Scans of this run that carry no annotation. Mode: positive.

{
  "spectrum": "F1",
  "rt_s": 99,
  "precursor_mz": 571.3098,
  "ms2": [[70.0659,54],[72.0816,16],[86.0971,7],[110.0718,3],[133.0611,8],[156.0768,4],[197.1289,5],[213.0872,11],[215.1393,23],[230.1138,100],[243.1341,11],[329.1795,3]]
}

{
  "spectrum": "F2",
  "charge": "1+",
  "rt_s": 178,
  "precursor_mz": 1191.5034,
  "ms2": [[126.0222,33],[159.1170,6],[199.1483,7],[208.0640,13],[209.1326,16],[213.1640,8],[227.1433,15],[227.1786,6],[241.1951,4],[319.2421,25],[337.2527,46],[462.2675,100],[480.2782,28],[498.2888,12]]
}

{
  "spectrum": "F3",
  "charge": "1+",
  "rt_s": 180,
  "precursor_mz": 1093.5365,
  "ms2": [[126.0222,28],[159.1173,4],[199.1484,6],[208.0642,10],[209.1326,11],[213.1642,7],[227.1434,13],[227.1789,5],[241.1948,3],[319.2422,22],[337.2527,45],[462.2676,100],[480.2784,25],[498.2879,8]]
}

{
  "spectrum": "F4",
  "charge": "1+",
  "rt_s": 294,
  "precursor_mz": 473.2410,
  "ms2": [[80.9485,100],[437.2640,15],[473.2410,9]]
}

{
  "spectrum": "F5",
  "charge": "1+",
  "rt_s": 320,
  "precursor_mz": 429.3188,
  "ms2": [[60.0816,10],[85.0290,99],[86.0324,18],[115.0369,29],[149.0962,4],[370.3035,4],[429.3176,100]]
}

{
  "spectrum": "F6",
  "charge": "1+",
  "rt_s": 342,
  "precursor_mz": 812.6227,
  "ms2": [[86.0972,11],[125.0002,4],[184.0736,100],[812.6224,17]]
}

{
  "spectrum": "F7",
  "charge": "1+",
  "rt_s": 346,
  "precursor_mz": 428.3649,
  "ms2": [[69.0707,7],[83.0860,5],[85.0291,8],[97.1015,3],[109.1014,3],[136.0881,3],[164.0833,34],[165.0912,100],[166.0945,18],[203.1077,3],[205.1226,12],[428.3654,73]]
}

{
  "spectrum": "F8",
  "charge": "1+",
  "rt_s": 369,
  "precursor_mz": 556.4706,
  "ms2": [[60.0452,4],[80.9485,13],[90.9772,17],[123.0427,1],[158.9641,11],[216.9228,15],[226.9518,16],[226.9734,1],[251.2556,1],[282.2805,1],[352.8985,2],[430.3346,1],[500.1584,1],[556.4706,100]]
}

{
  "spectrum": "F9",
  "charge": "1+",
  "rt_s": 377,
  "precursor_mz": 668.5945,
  "ms2": [[58.9473,3],[60.0451,6],[80.9485,4],[82.9456,5],[83.0610,11],[123.0422,5],[226.2859,3],[273.0074,3],[333.7512,4],[352.4348,4],[619.5802,4],[653.5477,4],[668.5974,100]]
}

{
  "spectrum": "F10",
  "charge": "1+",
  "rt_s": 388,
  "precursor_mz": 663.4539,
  "ms2": [[57.0707,24],[327.0780,31],[383.1407,51],[439.2034,67],[495.2661,100],[551.3287,41],[595.5107,3],[607.3916,19]]
}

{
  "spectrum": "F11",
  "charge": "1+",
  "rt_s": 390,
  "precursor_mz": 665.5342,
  "ms2": [[57.0707,3],[115.0370,16],[325.2350,17],[328.0822,2],[363.2860,2],[384.1440,3],[440.2063,5],[441.2102,4],[496.2704,6],[497.2721,9],[552.3329,2],[553.3354,4],[609.3981,3],[665.5333,100]]
}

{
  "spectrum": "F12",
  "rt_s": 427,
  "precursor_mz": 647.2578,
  "ms2": [[137.0687,3],[142.9387,21],[164.9207,100],[232.9081,38]]
}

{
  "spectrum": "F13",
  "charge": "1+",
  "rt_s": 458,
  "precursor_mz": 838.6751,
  "ms2": [[90.9772,34],[158.9641,56],[203.0525,6],[226.9518,100],[226.9730,6],[294.9408,3],[322.1701,3],[362.9273,16],[430.9142,14],[612.2902,3],[838.6755,54]]
}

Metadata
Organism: Mus musculus
Mass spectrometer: Q Exactive
Treatment: no spike-in
Material: feces
Genotype: ApoE knockout
Data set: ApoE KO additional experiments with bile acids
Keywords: Fecal, Mice, Bile acids
Repository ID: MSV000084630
